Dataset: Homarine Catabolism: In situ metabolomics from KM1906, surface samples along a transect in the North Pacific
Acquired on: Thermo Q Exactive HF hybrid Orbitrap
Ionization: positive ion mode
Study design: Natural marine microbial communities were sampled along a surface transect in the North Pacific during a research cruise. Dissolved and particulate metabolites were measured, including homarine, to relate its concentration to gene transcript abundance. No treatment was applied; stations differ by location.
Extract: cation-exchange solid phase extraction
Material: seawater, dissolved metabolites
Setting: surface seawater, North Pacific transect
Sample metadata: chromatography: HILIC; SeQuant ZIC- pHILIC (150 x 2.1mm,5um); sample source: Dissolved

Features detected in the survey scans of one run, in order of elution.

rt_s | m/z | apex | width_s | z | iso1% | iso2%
4 | 128.107 | 5.4e4 | 7 | - | - | -
4 | 115.051 | 4.8e4 | 5 | - | - | -
7 | 78.956 | 4.0e4 | 9 | - | - | -
8 | 73.079 | 5.8e4 | 7 | - | - | -
8 | 289.249 | 3.1e4 | 19 | - | - | -
9 | 388.212 | 4.8e4 | 11 | - | - | -
9 | 408.146 | 4.7e4 | 10 | - | - | -
9 | 142.159 | 3.0e4 | 9 | - | - | -
9 | 131.978 | 2.6e4 | 7 | - | - | -
9 | 452.296 | 2.4e4 | 8 | - | - | -
10 | 367.094 | 5.6e4 | 11 | - | - | -
10 | 286.213 | 4.1e4 | 19 | - | - | -
10 | 208.191 | 3.9e4 | 16 | - | - | -
10 | 60.082 | 3.9e4 | 8 | - | - | -
10 | 211.108 | 3.5e4 | 14 | - | - | -
10 | 232.937 | 3.0e4 | 4 | - | - | -
10 | 157.170 | 2.6e4 | 29 | - | - | -
11 | 312.230 | 4.8e4 | 26 | - | - | -
11 | 90.111 | 3.4e4 | 11 | - | - | -
11 | 273.254 | 2.8e4 | 13 | - | - | -
11 | 120.081 | 2.6e4 | 17 | - | - | -
11 | 172.110 | 1.8e4 | 7 | - | - | -
12 | 82.066 | 2.5e4 | 20 | - | - | -
13 | 208.155 | 3.7e4 | 6 | - | - | -
13 | 136.112 | 3.5e4 | 32 | - | - | -
13 | 150.128 | 3.1e4 | 26 | - | - | -
13 | 159.102 | 2.9e4 | 12 | - | - | -
13 | 83.086 | 2.5e4 | 11 | - | - | -
13 | 131.107 | 2.4e4 | 8 | - | - | -
13 | 153.128 | 2.2e4 | 9 | - | - | -
13 | 130.123 | 1.9e4 | 16 | - | - | -
13 | 249.185 | 1.7e4 | 17 | - | - | -
14 | 354.099 | 4.0e4 | 20 | - | - | -
14 | 136.076 | 3.9e4 | 27 | - | - | -
14 | 101.080 | 3.3e4 | 27 | - | - | -
14 | 148.112 | 3.0e4 | 41 | - | - | -
14 | 171.102 | 2.9e4 | 8 | - | - | -
14 | 143.107 | 2.5e4 | 9 | - | - | -
14 | 306.182 | 1.9e4 | 16 | - | - | -
14 | 130.065 | 5.3e4 | 20 | - | - | -
14 | 436.343 | 5.2e4 | 86 | - | - | -
14 | 179.064 | 3.1e4 | 17 | - | - | -
14 | 256.059 | 2.8e4 | 79 | - | - | -
14 | 145.097 | 2.4e4 | 7 | - | - | -
14 | 399.395 | 2.1e4 | 51 | - | - | -
14 | 140.011 | 1.7e4 | 9 | - | - | -
14 | 256.166 | 1.7e4 | 10 | - | - | -
14 | 262.238 | 1.6e4 | 33 | - | - | -
15 | 178.986 | 2.2e4 | 16 | - | - | -
15 | 134.097 | 2.2e4 | 17 | - | - | -
15 | 172.097 | 2.0e4 | 67 | - | - | -
15 | 362.024 | 1.6e4 | 13 | - | - | -
16 | 358.201 | 6.0e4 | 87 | - | - | -
16 | 536.166 | 3.3e4 | 38 | - | - | -
16 | 144.081 | 3.2e4 | 16 | - | - | -
16 | 117.103 | 3.0e4 | 21 | - | - | -
16 | 79.022 | 1.9e4 | 7 | - | - | -
16 | 355.369 | 1.8e4 | 6 | - | - | -
17 | 272.138 | 2.1e4 | 24 | - | - | -
17 | 208.935 | 2.0e4 | 11 | - | - | -
17 | 150.092 | 2.0e4 | 31 | - | - | -
17 | 156.102 | 2.0e4 | 32 | - | - | -
17 | 239.128 | 1.7e4 | 8 | - | - | -
17 | 437.346 | 1.7e4 | 12 | - | - | -
17 | 261.144 | 1.7e4 | 6 | - | - | -
18 | 110.061 | 3.2e4 | 26 | - | - | -
18 | 207.018 | 2.9e4 | 38 | - | - | -
18 | 537.166 | 2.0e4 | 10 | - | - | -
18 | 213.114 | 2.0e4 | 9 | - | - | -
18 | 181.015 | 1.9e4 | 42 | - | - | -
18 | 240.171 | 1.7e4 | 19 | - | - | -
18 | 182.027 | 1.6e4 | 11 | - | - | -
18 | 230.917 | 1.6e4 | 14 | - | - | -
18 | 438.380 | 1.6e4 | 11 | - | - | -
19 | 138.055 | 1.7e4 | 9 | - | - | -
19 | 325.081 | 1.6e4 | 5 | - | - | -
20 | 708.513 | 4.1e4 | 57 | - | - | -
20 | 66.035 | 3.4e4 | 134 | - | - | -
20 | 147.081 | 1.7e4 | 6 | - | - | -
20 | 250.892 | 1.6e4 | 8 | - | - | -
20 | 370.139 | 1.5e4 | 7 | - | - | -
21 | 84.058 | 3.1e4 | 26 | - | - | -
21 | 112.051 | 2.7e4 | 21 | - | - | -
21 | 131.163 | 2.4e4 | 10 | - | - | -
21 | 158.097 | 2.3e4 | 20 | - | - | -
21 | 133.097 | 2.2e4 | 26 | - | - | -
21 | 139.112 | 2.0e4 | 66 | - | - | -
21 | 384.146 | 1.7e4 | 6 | - | - | -
21 | 226.211 | 1.4e4 | 10 | - | - | -
22 | 184.038 | 3.4e4 | 43 | - | - | -
22 | 382.083 | 1.8e4 | 7 | - | - | -
22 | 123.056 | 1.7e4 | 8 | - | - | -
23 | 255.075 | 3.6e4 | 76 | - | - | -
23 | 104.037 | 1.9e4 | 16 | - | - | -
23 | 452.296 | 1.5e4 | 7 | - | - | -
23 | 341.037 | 1.4e4 | 5 | - | - | -
24 | 252.025 | 1.5e4 | 16 | - | - | -
24 | 80.949 | 1.5e4 | 14 | - | - | -
24 | 164.107 | 1.4e4 | 17 | - | - | -
25 | 93.041 | 4.6e4 | 61 | - | - | -
